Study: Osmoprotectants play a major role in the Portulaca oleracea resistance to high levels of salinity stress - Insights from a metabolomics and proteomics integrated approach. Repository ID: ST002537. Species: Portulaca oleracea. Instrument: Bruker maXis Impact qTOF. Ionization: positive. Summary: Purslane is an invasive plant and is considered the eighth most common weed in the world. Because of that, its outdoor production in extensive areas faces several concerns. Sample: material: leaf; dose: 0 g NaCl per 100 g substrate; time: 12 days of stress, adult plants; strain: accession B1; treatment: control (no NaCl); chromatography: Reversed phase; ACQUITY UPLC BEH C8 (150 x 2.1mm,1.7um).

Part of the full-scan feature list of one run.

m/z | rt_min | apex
933.349 | 6.21 | 1.1e3
424.366 | 6.21 | 8.1e2
595.531 | 6.22 | 1.2e3
558.250 | 6.22 | 8.8e2
339.291 | 6.23 | 1.5e3
758.224 | 6.23 | 1.1e3
495.834 | 6.23 | 1.1e3
353.268 | 6.24 | 1.2e3
406.331 | 6.24 | 8.5e2
1010.738 | 6.24 | 9.0e2
760.587 | 6.24 | 8.5e2
431.243 | 6.25 | 1.3e3
461.365 | 6.25 | 1.2e3
683.578 | 6.25 | 1.0e3
739.876 | 6.25 | 9.1e2
911.680 | 6.26 | 1.3e3
545.458 | 6.27 | 1.1e3
867.624 | 6.27 | 1.1e3
874.637 | 6.27 | 8.6e2
324.154 | 6.28 | 1.1e3
526.433 | 6.28 | 1.0e3
896.645 | 6.28 | 9.4e2
781.061 | 6.28 | 9.2e2
562.537 | 6.29 | 1.4e3
962.690 | 6.29 | 9.8e2
315.157 | 6.29 | 9.3e2
875.308 | 6.29 | 9.1e2
700.554 | 6.29 | 8.0e2
912.680 | 6.29 | 7.8e2
433.333 | 6.30 | 9.3e2
984.710 | 6.30 | 8.1e2
377.328 | 6.30 | 7.8e2
344.229 | 6.31 | 1.2e3
777.898 | 6.31 | 1.0e3
486.308 | 6.31 | 1.0e3
836.612 | 6.31 | 9.2e2
378.902 | 6.31 | 9.0e2
297.879 | 6.31 | 8.5e2
810.083 | 6.32 | 1.0e3
868.122 | 6.32 | 1.0e3
